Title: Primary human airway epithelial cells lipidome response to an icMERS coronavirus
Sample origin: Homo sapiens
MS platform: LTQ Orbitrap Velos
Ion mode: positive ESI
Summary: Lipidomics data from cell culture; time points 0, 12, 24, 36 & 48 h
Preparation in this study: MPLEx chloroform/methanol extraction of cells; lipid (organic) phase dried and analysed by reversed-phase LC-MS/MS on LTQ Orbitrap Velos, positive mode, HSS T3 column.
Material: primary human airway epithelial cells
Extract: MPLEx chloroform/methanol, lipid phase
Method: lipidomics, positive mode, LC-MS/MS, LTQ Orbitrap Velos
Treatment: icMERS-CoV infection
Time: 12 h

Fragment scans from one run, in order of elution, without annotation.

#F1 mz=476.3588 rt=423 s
m/z (Th)	Rel. Int.
333.2536	36
346.3727	6
389.2940	44
413.3048	7
417.2990	10
418.3005	6
440.3304	8
441.3708	21
458.3731	35
459.3748	100

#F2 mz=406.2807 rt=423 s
m/z (Th)	Rel. Int.
105.0340	2
130.1585	3
206.1052	3
220.1076	51
238.1179	4
290.1879	2
304.1652	90
316.1670	3
322.1756	100
361.2330	4

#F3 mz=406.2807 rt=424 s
m/z (Th)	Rel. Int.
304.2021	100
304.9994	4
322.2173	4
327.2632	2
328.2080	6
346.2819	2
370.2570	2
388.3166	15
389.2654	6

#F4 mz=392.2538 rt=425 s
m/z (Th)	Rel. Int.
292.2360	35
293.2193	100
306.2943	3
333.1816	49
335.2740	3
337.0657	10
348.2825	26
357.3469	3
375.2729	24
376.3083	48

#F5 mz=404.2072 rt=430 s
m/z (Th)	Rel. Int.
341.1433	4
343.2177	6
344.1514	23
358.2374	4
359.2089	11
368.2260	3
369.1939	9
385.3511	4
386.2411	21
387.1979	100

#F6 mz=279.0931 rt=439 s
m/z (Th)	Rel. Int.
105.1043	7
137.1568	6
149.1206	12
157.1317	14
161.0339	7
205.1393	40
221.2368	11
243.2093	9
247.2897	5
261.2545	100

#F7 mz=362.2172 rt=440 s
m/z (Th)	Rel. Int.
97.0773	9
99.0131	12
112.9954	13
157.0308	11
260.1862	12
261.1999	9
279.1115	9
327.1773	8
344.1505	80
345.1749	100

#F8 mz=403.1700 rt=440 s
m/z (Th)	Rel. Int.
267.1953	19
269.1891	10
283.1011	19
329.1716	17
343.1390	92
347.2446	13
367.1798	17
384.4742	14
385.2263	100
386.2162	21

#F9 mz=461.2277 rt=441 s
m/z (Th)	Rel. Int.
329.2465	13
374.4413	15
387.2393	33
388.2646	38
401.3341	18
403.3351	24
429.3635	13
442.3648	16
443.3497	100
444.2816	68

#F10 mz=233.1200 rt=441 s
m/z (Th)	Rel. Int.
111.0442	12
135.0804	7
149.0598	19
159.0806	13
187.1118	27
191.1067	8
205.0990	11
205.1223	13
215.1066	73
233.1177	100

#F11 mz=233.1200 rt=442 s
m/z (Th)	Rel. Int.
111.0801	24
149.0397	16
175.2099	9
177.1397	8
187.1482	22
189.1720	15
191.1068	11
205.1292	37
215.1339	100
216.0065	7

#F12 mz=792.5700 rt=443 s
m/z (Th)	Rel. Int.
605.6582	12
606.6432	19
607.6865	100
774.5997	5
775.4103	3
792.5773	4

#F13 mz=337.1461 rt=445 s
m/z (Th)	Rel. Int.
91.0543	100
105.0335	12
105.0698	4
145.1221	3
231.0803	49
259.0751	28
279.0931	47
279.1903	3
309.1268	6

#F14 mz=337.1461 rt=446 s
m/z (Th)	Rel. Int.
145.0421	5
203.1115	14
231.1049	9
259.1171	12
261.2244	9
277.2497	5
279.1232	100
279.9078	5
309.2340	8
319.2468	49

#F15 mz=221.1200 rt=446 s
m/z (Th)	Rel. Int.
135.0805	9
143.0490	9
149.0597	100
149.0961	11
151.0754	14
163.1118	9
165.0910	9
193.0871	35
203.1067	26
221.1187	91

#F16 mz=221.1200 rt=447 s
m/z (Th)	Rel. Int.
98.9972	17
117.0402	9
143.1219	9
149.0273	100
163.1619	11
165.0565	14
177.1570	10
179.0894	13
193.0680	33
203.0825	97

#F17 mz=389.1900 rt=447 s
m/z (Th)	Rel. Int.
105.0353	100
106.0322	61
107.0505	16
127.0829	13
265.1236	19
267.1314	13
282.1174	32
283.1267	50
333.2088	91
371.3135	27

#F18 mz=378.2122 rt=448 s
m/z (Th)	Rel. Int.
102.1276	100
131.0698	2
239.1980	4
248.1258	3
277.1890	2
292.2011	6
294.1895	4
303.1865	3
346.1055	3
360.2614	15

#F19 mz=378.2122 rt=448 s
m/z (Th)	Rel. Int.
97.0229	8
99.1191	8
102.1090	100
248.2083	10
277.2578	5
292.3431	5
294.1784	10
332.3229	10
360.2715	66
361.3049	25

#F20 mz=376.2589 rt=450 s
m/z (Th)	Rel. Int.
99.0860	9
190.9721	11
209.1924	40
277.3150	52
293.2939	41
302.2164	25
320.3925	19
341.3033	23
358.3003	100
359.1960	87

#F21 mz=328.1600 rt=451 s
m/z (Th)	Rel. Int.
207.1660	8
208.2196	9
245.0581	54
254.2086	8
268.2546	11
283.2321	13
284.2681	15
293.3073	20
310.2285	100
311.2238	60

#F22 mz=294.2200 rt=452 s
m/z (Th)	Rel. Int.
162.1079	12
164.0554	39
182.1017	56
234.2385	9
238.1132	34
248.2115	9
252.2857	9
258.2176	13
276.2781	100
277.2484	27

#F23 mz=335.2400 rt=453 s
m/z (Th)	Rel. Int.
216.1427	54
233.1713	20
251.2244	26
275.2493	12
277.2469	19
289.1466	13
293.2667	16
299.2483	14
317.2396	100
318.2393	26

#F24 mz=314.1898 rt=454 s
m/z (Th)	Rel. Int.
216.1236	19
232.0824	50
240.2159	10
254.1954	22
256.2065	18
269.1929	12
278.2706	20
295.2716	16
296.3077	100
297.1347	51

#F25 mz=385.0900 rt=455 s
m/z (Th)	Rel. Int.
119.0879	8
231.2044	11
249.1428	100
255.2787	7
265.1043	23
325.1048	8
326.2672	11
366.4216	7
367.2822	93
368.3231	10

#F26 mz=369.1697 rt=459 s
m/z (Th)	Rel. Int.
105.0897	100
119.0149	3
185.1426	4
233.1179	9
249.1363	19
263.1490	7
295.3366	3
309.2495	4
333.2515	3
351.2596	15

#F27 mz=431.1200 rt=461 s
m/z (Th)	Rel. Int.
193.0495	3
194.0526	2
195.0549	1
361.0821	2
385.0924	1
386.0948	5
387.0977	12
404.1053	1
405.1076	1
431.1238	100

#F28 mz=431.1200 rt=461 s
m/z (Th)	Rel. Int.
321.0743	10
341.2407	4
342.2084	12
343.1836	10
385.2969	15
386.1718	100
387.1802	66
413.3591	10

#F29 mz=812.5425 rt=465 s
m/z (Th)	Rel. Int.
207.9290	81
454.2081	6
528.3778	4
530.3882	4
605.5980	82
627.6013	88
645.7064	5
714.7584	39
725.6255	100
794.5557	4

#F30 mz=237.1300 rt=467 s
m/z (Th)	Rel. Int.
105.0336	46
115.0543	5
117.0699	100
131.0492	5
159.0441	9
191.0855	44
193.1011	5
209.0960	32
219.0804	11
237.1275	41

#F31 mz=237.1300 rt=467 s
m/z (Th)	Rel. Int.
105.0128	34
113.0264	12
113.9931	9
117.0227	26
177.1309	8
191.0439	51
193.0499	10
195.0739	10
209.0526	39
219.1088	100

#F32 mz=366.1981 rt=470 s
m/z (Th)	Rel. Int.
88.1213	12
232.1362	78
279.1156	100
280.1227	3
306.2235	3
319.0968	2
320.3363	3
348.2810	14
349.2286	10

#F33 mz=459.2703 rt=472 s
m/z (Th)	Rel. Int.
255.1871	15
309.3170	27
329.2606	21
398.9592	22
401.2611	24
403.2819	87
427.3521	15
440.3743	18
441.4201	96
442.2888	100

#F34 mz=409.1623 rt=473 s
m/z (Th)	Rel. Int.
292.2568	13
306.1986	17
308.1813	87
309.1879	46
349.1814	14
363.2968	20
364.3270	15
390.2995	37
391.3004	100
392.3415	37

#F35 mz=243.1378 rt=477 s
m/z (Th)	Rel. Int.
105.0614	100
111.1337	6
165.1105	24
183.2302	12
187.1478	5
197.0616	7
201.1732	5
215.1765	8
225.1767	38
226.2609	5

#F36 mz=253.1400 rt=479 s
m/z (Th)	Rel. Int.
105.0335	21
133.0647	10
149.0597	71
164.0832	93
166.0624	8
193.1010	9
219.1380	18
235.1130	8
235.1694	8
253.1426	100

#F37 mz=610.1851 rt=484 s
m/z (Th)	Rel. Int.
149.0449	16
221.0843	23
239.0949	17
281.0512	12
285.0096	28
299.0618	23
355.0700	100
400.9847	11
415.0367	10
418.9951	8

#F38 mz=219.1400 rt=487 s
m/z (Th)	Rel. Int.
107.1178	10
135.1376	9
149.1044	19
159.1974	13
161.0706	15
163.1252	14
175.1882	15
177.1368	18
191.2001	27
201.1146	100

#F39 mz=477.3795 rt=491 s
m/z (Th)	Rel. Int.
102.1368	100
376.2672	32
377.2770	15
378.2816	5
459.3618	2

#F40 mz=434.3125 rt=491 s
m/z (Th)	Rel. Int.
98.9845	10
176.8197	4
278.2938	4
283.9916	4
293.1628	5
376.2596	100
377.2547	5
395.6869	4
399.1780	4

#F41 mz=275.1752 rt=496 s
m/z (Th)	Rel. Int.
189.1314	6
191.1874	3
215.2099	7
218.2352	12
219.1496	100
229.2511	6
231.2118	4
233.2305	4
257.2033	46
258.2312	8

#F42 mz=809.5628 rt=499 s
m/z (Th)	Rel. Int.
376.4307	24
389.1155	28
409.1805	38
432.3293	32
433.2543	49
434.2698	100
669.7172	32
749.6381	31
765.4147	37
791.7714	36

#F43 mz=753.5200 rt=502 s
m/z (Th)	Rel. Int.
105.1095	4
185.2405	4
194.8655	4
247.0756	4
291.2942	4
376.2586	48
377.2622	100
378.2655	53
409.2119	4
592.4992	5

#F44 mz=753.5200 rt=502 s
m/z (Th)	Rel. Int.
376.2983	60
377.3009	100
378.2728	64
379.0212	2

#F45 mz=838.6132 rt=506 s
m/z (Th)	Rel. Int.
104.0452	4
120.9660	16
207.9980	100
244.3012	4
377.2574	7
387.7476	4
631.5677	23
653.5488	11
675.2621	4
677.8744	4

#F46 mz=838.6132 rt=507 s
m/z (Th)	Rel. Int.
207.9619	36
430.2858	7
554.4867	7
631.6075	86
653.6210	80
740.7426	32
751.6447	100
802.3010	8
820.4873	10
821.5981	12

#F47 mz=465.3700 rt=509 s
m/z (Th)	Rel. Int.
335.2294	4
361.2237	4
376.2906	56
377.2942	83
378.3810	100
389.2702	4
405.2148	10
421.2661	8
433.3551	4
447.2639	17

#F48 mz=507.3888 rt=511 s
m/z (Th)	Rel. Int.
132.0525	100
376.3464	13
420.3430	3
431.3354	3
447.1352	5
449.4073	3
456.3611	7
461.4089	2
489.2877	17
490.3021	10

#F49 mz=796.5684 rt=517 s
m/z (Th)	Rel. Int.
208.0202	29
421.3739	32
514.3696	30
589.7068	31
736.5576	38
753.3983	51
761.5538	59
768.1063	35
778.5452	100
779.4147	34

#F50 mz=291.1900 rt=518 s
m/z (Th)	Rel. Int.
149.0469	19
169.1725	10
209.1184	51
231.1060	24
233.1866	11
235.2003	11
245.1321	24
263.2824	17
273.1415	100
274.1387	51

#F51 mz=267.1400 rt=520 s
m/z (Th)	Rel. Int.
105.0334	14
119.0491	6
147.0439	13
147.0803	100
149.0596	13
164.0831	12
209.0958	72
211.0752	5
249.1842	5
267.1437	24

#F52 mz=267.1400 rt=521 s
m/z (Th)	Rel. Int.
147.0584	100
149.0568	4
169.1245	4
189.1671	5
209.0555	41
211.0365	6
231.1932	6
235.1268	4
249.1217	82
249.9560	5

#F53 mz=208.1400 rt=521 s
m/z (Th)	Rel. Int.
92.0937	14
135.1113	33
152.0860	16
153.1913	94
164.8769	32
170.1663	100
176.0870	24
180.1520	15
190.1726	98
191.1889	50

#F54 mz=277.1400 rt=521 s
m/z (Th)	Rel. Int.
105.0335	6
149.0233	100
149.0597	22
175.0754	11
203.0701	18
221.0810	5
231.2104	4
249.2210	21
259.1161	5

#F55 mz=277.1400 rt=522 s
m/z (Th)	Rel. Int.
149.0013	91
177.1947	4
203.0603	100
205.0345	44
217.1707	4
221.1272	15
231.1297	18
241.1956	7
249.2232	26
259.1635	46

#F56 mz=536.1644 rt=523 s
m/z (Th)	Rel. Int.
149.0446	59
167.0552	21
221.0839	11
225.0426	8
239.0946	8
281.0508	52
299.0614	100
344.9757	34
359.0279	13
415.0358	15

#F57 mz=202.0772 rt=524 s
m/z (Th)	Rel. Int.
141.0641	48
142.0257	38
156.1504	11
159.0482	16
160.0303	13
160.9764	9
173.1382	10
174.1579	16
184.1093	100
185.0886	48

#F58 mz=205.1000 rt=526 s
m/z (Th)	Rel. Int.
135.0804	2
149.0596	2
149.0960	1
159.0805	1
163.1117	1
177.0910	3
177.1274	4
187.1117	2
203.0858	1
205.1011	100

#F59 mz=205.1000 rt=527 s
m/z (Th)	Rel. Int.
121.1432	9
135.1473	22
145.0873	11
149.1881	35
159.1056	8
163.1720	23
164.0574	9
177.1899	21
187.2079	100
199.0025	10

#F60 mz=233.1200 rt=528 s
m/z (Th)	Rel. Int.
135.0833	19
149.0758	26
163.0829	14
175.1714	8
177.1409	13
187.1609	18
189.2152	7
191.1794	13
205.1286	100
215.1486	81

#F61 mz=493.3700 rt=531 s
m/z (Th)	Rel. Int.
118.0765	100
376.4103	15
377.3317	10
378.3574	10
406.2923	4
433.1417	9
434.2751	5
435.3588	7
475.3349	25
476.3088	9

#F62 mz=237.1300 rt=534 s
m/z (Th)	Rel. Int.
105.0090	12
117.1499	3
159.0553	4
179.1266	5
191.1225	10
193.1978	5
195.0888	14
209.0762	9
218.1394	7
219.1362	100

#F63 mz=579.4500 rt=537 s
m/z (Th)	Rel. Int.
144.1184	100
203.1847	31
204.1841	81
376.4242	3
519.4467	65
520.5712	2
561.4176	7
562.4387	5

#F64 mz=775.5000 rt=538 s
m/z (Th)	Rel. Int.
382.2088	2
398.2413	59
399.2447	100
400.2475	59

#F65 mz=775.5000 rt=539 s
m/z (Th)	Rel. Int.
398.3098	52
399.3076	100
400.2883	59

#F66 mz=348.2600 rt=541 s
m/z (Th)	Rel. Int.
246.1890	10
264.1402	27
288.1292	10
292.1791	100
306.2001	36
313.2256	16
320.2612	10
330.2734	74
331.1861	76
348.2565	96

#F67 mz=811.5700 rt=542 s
m/z (Th)	Rel. Int.
95.0863	5
110.0209	9
120.9657	19
191.0723	5
193.0496	4
207.9978	100
209.0043	9
235.0602	24
604.5378	20
626.5157	11

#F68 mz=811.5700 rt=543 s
m/z (Th)	Rel. Int.
207.9459	97
235.1055	29
398.3107	20
436.2308	62
604.6754	67
626.6799	72
713.6873	78
723.5142	21
724.5569	100
793.6285	60

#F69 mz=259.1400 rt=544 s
m/z (Th)	Rel. Int.
149.0999	8
185.0817	43
201.1996	11
203.1533	72
215.0753	13
217.1148	87
223.2243	13
231.2384	18
241.2020	100
242.2620	17

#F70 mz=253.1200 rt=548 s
m/z (Th)	Rel. Int.
131.0842	7
133.0196	27
159.0774	41
175.1996	9
193.1003	30
195.1138	12
207.1745	9
211.1053	6
217.1465	9
235.1482	100

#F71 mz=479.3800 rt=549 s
m/z (Th)	Rel. Int.
102.1048	100
103.1036	50
104.0944	12
376.3008	25
377.3732	26
378.3121	22
419.4100	14
460.8548	18
461.5121	27
462.3925	9

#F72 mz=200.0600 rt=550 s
m/z (Th)	Rel. Int.
139.1489	11
140.0558	24
141.1478	2
154.1227	3
158.1145	100
158.9760	6
171.1246	3
177.1405	3
182.1827	13
183.1894	6

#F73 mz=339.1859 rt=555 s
m/z (Th)	Rel. Int.
105.0931	22
217.0474	5
219.1577	7
261.1665	8
293.2453	10
303.2711	10
311.1123	6
321.2183	100
322.2922	33
323.2068	7

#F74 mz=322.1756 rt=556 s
m/z (Th)	Rel. Int.
187.1417	3
238.1452	2
243.2071	2
244.2137	2
252.2301	2
277.1644	2
280.2180	3
303.2304	8
304.2012	15
322.1729	100

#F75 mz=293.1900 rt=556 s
m/z (Th)	Rel. Int.
156.1768	12
158.0706	12
175.2209	11
209.1844	65
210.1182	27
233.1015	11
257.2297	23
266.1832	39
275.2744	100
276.1357	16

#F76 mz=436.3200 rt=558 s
m/z (Th)	Rel. Int.
323.1188	4
325.0419	3
376.4021	13
377.3240	100
378.3260	10
385.8026	5
391.3910	8
404.3273	4
418.3219	37
419.3053	26

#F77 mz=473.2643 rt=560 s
m/z (Th)	Rel. Int.
374.3280	28
399.2694	14
412.3635	15
413.1640	36
415.3434	29
417.3507	13
438.3819	26
454.3751	36
455.3230	100
456.3318	49

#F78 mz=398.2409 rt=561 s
m/z (Th)	Rel. Int.
278.1057	2
335.2065	4
338.3675	5
339.2325	2
340.2962	4
352.1451	3
363.3252	3
366.2315	3
380.2435	100
381.1938	16

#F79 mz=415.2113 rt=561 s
m/z (Th)	Rel. Int.
119.0591	100
127.0106	6
133.0491	5
247.1442	4
277.0651	8
279.1476	6
295.1181	31
351.2288	7
383.2602	3
397.2831	11

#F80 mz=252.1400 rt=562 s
m/z (Th)	Rel. Int.
145.1061	10
146.1410	13
174.1248	10
192.2063	10
195.2398	10
210.1422	11
220.1650	53
224.1746	12
233.2630	32
234.1911	100

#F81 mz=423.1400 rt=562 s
m/z (Th)	Rel. Int.
105.0335	2
376.2602	4
377.2628	39
378.2654	13
423.1411	100

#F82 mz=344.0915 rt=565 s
m/z (Th)	Rel. Int.
206.2079	9
208.2297	8
223.2021	8
224.1491	21
243.2174	9
298.2006	9
300.1910	8
309.3257	13
326.2469	100
327.2198	84

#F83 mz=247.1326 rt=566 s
m/z (Th)	Rel. Int.
149.0597	22
173.0962	19
177.0546	90
177.0908	16
191.0702	37
191.1067	100
201.1274	80
219.1380	25
229.1223	25
229.1588	15

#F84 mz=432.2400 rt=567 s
m/z (Th)	Rel. Int.
267.1625	7
319.1142	7
320.9288	26
322.9742	15
369.3048	9
374.3254	11
387.2493	80
397.3547	11
414.2365	35
415.2450	100

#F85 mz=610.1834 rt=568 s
m/z (Th)	Rel. Int.
149.0447	47
167.0553	18
221.0840	51
239.0945	36
281.0510	25
285.0094	100
299.0615	52
355.0695	100
400.9846	26
418.9948	19

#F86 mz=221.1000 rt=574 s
m/z (Th)	Rel. Int.
99.0848	8
117.0991	7
149.1573	9
161.1247	12
163.1463	7
165.2107	8
179.1516	18
185.2369	7
193.1870	30
203.1823	100

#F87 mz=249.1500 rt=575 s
m/z (Th)	Rel. Int.
127.0720	20
132.0918	8
135.0270	12
149.0345	14
175.0684	12
189.2073	6
191.1241	8
193.1357	21
203.1254	7
231.1651	100

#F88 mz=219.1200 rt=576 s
m/z (Th)	Rel. Int.
91.0824	55
135.0509	18
141.0966	21
149.1013	23
151.1386	11
159.1082	11
173.1941	17
175.1428	16
191.2212	22
201.0829	100

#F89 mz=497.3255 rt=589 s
m/z (Th)	Rel. Int.
401.2261	33
410.3267	100
419.2852	56
437.0863	16
439.2672	18
447.3169	12
461.2848	9
465.2497	28
479.2123	85
480.2685	20

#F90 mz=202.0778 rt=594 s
m/z (Th)	Rel. Int.
96.1124	4
128.0760	5
142.1265	43
156.0492	7
160.1392	4
161.0748	19
172.1462	3
174.2113	5
184.2192	100
185.1539	30

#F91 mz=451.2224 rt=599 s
m/z (Th)	Rel. Int.
165.0310	18
231.0767	15
331.1302	98
339.0374	14
376.2592	33
377.0907	39
378.2627	15
387.1927	46
395.1013	100
433.1540	61

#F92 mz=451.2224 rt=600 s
m/z (Th)	Rel. Int.
377.3715	21
378.3250	15
387.2382	31
391.2566	24
393.3877	9
395.1899	59
406.3860	9
415.3645	11
433.3033	100
434.3929	17

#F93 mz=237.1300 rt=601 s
m/z (Th)	Rel. Int.
91.0541	6
105.0406	8
149.0601	4
153.1043	4
179.1460	4
191.1189	7
193.1285	4
195.0487	11
209.1609	10
219.1495	100

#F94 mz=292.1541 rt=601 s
m/z (Th)	Rel. Int.
105.0397	59
119.0832	10
121.0395	100
209.0496	9
246.2941	15
251.1170	14
264.2147	10
273.2705	10
274.1631	52
275.2249	32

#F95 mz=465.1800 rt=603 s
m/z (Th)	Rel. Int.
331.1932	4
377.2807	8
378.3173	3
387.2614	69
405.3086	2
409.1776	49
433.2423	100
447.3715	4
448.3210	2

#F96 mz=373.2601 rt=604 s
m/z (Th)	Rel. Int.
251.1319	5
299.3474	5
313.0813	5
317.1837	69
326.2586	10
327.2577	5
337.2519	7
355.2679	100
356.2899	22
357.1524	4

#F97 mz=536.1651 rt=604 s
m/z (Th)	Rel. Int.
149.0449	48
167.0555	17
221.0844	8
223.0636	10
281.0512	50
299.0617	100
341.0174	7
344.9762	19
359.0284	16
415.0364	44

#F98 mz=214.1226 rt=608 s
m/z (Th)	Rel. Int.
146.0919	4
150.1685	3
157.9893	100
172.9778	3
178.2072	10
179.1515	5
186.1411	6
195.2085	6
196.2053	78
197.2169	23

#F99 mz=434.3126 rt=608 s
m/z (Th)	Rel. Int.
268.0574	19
350.1309	40
350.2422	19
352.1478	97
376.2586	100
378.0957	28
381.3149	46
398.3104	24
416.2879	32
434.3123	33

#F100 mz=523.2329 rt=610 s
m/z (Th)	Rel. Int.
393.3277	8
419.4030	6
421.3374	19
435.4208	7
463.4549	23
465.3065	89
475.5016	6
487.2610	8
505.3067	100
506.1190	14

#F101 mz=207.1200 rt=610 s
m/z (Th)	Rel. Int.
91.0780	24
123.1429	5
129.0366	100
149.1305	6
151.0760	6
161.1946	6
163.1764	4
165.1551	8
179.1091	9
189.1230	23

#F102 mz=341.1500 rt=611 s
m/z (Th)	Rel. Int.
91.0543	6
105.0336	100
193.1011	6
219.1170	4
221.0963	16
237.0911	5
245.0962	3
305.1324	6
323.1428	30
341.1530	32

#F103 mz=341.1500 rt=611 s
m/z (Th)	Rel. Int.
105.0196	12
219.0821	10
221.1593	18
236.9986	6
247.0890	16
263.1906	4
295.2420	5
305.1998	4
313.2703	5
323.1662	100

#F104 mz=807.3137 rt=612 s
m/z (Th)	Rel. Int.
398.3338	16
415.1869	24
604.9608	20
622.5869	32
677.3646	11
702.5995	11
720.6415	42
789.6044	36
790.6406	11
807.3044	100

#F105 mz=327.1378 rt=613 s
m/z (Th)	Rel. Int.
105.0330	40
149.0602	14
205.0981	100
206.0160	4
207.1152	9
221.1573	3
223.1013	21
251.0194	5
281.2367	3
309.1745	45

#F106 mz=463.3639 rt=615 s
m/z (Th)	Rel. Int.
109.9910	5
178.0742	5
260.9724	5
275.0080	18
343.8628	5
351.0390	22
376.2587	85
407.1016	100
446.1798	7
463.3606	8

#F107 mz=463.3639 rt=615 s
m/z (Th)	Rel. Int.
376.3142	96
390.4136	7
407.2282	100
417.3820	2
445.1768	10
446.2900	25

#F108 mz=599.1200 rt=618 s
m/z (Th)	Rel. Int.
166.1587	1
184.1695	16
216.1227	13
298.2014	11
302.1960	3
385.2692	4
459.2649	1
499.3015	6
582.1492	1
599.1154	100

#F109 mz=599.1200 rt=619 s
m/z (Th)	Rel. Int.
184.1159	53
216.1006	60
298.1896	99
302.2719	26
385.3979	21
459.4367	10
467.4056	51
499.3662	100
581.2421	26
582.3046	25

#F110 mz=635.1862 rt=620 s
m/z (Th)	Rel. Int.
171.0984	26
353.0045	9
559.3755	14
575.4535	23
577.4061	18
591.0851	39
600.6168	12
617.3163	100
618.4244	10
633.2062	22

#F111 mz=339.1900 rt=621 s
m/z (Th)	Rel. Int.
91.0543	3
105.0336	67
217.1008	6
219.0803	11
248.1310	3
261.0911	15
279.1017	18
321.1273	3
322.1590	10
339.1858	100

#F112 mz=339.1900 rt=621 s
m/z (Th)	Rel. Int.
105.0355	43
217.1100	39
219.1115	35
233.1718	5
261.1593	50
279.2805	6
293.1827	6
311.1805	16
321.2422	100
322.3441	9

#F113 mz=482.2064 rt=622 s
m/z (Th)	Rel. Int.
419.2698	3
422.3371	2
424.3319	10
446.7847	2
447.4838	3
450.3193	3
463.5480	7
464.4149	13
465.2717	100
466.2711	2

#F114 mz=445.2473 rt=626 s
m/z (Th)	Rel. Int.
323.2160	6
325.2729	4
341.0746	4
385.3921	3
387.4124	6
399.3975	4
427.3177	31
428.2444	23
429.1759	100
436.8267	3

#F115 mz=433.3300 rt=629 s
m/z (Th)	Rel. Int.
321.0845	6
323.0254	4
377.1400	15
378.3017	2
379.3611	14
388.2473	7
397.3638	74
415.3882	100

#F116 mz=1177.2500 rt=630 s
m/z (Th)	Rel. Int.
488.0728	23
565.5833	23
888.8859	16
917.9012	34
994.4216	11
1014.7371	20
1117.8093	15
1137.7914	12
1159.7372	23
1162.1108	100

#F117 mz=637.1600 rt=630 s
m/z (Th)	Rel. Int.
113.0598	19
113.0685	5
149.0222	7
193.0487	10
204.1135	4
267.0294	5
389.8764	4
507.1028	4
577.1329	100
578.1398	6

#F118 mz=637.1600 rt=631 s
m/z (Th)	Rel. Int.
489.4141	3
577.2538	100
578.3301	19
579.2955	7
593.3383	10
594.2265	27
602.5414	3
618.8287	10
619.4965	17
620.5780	11
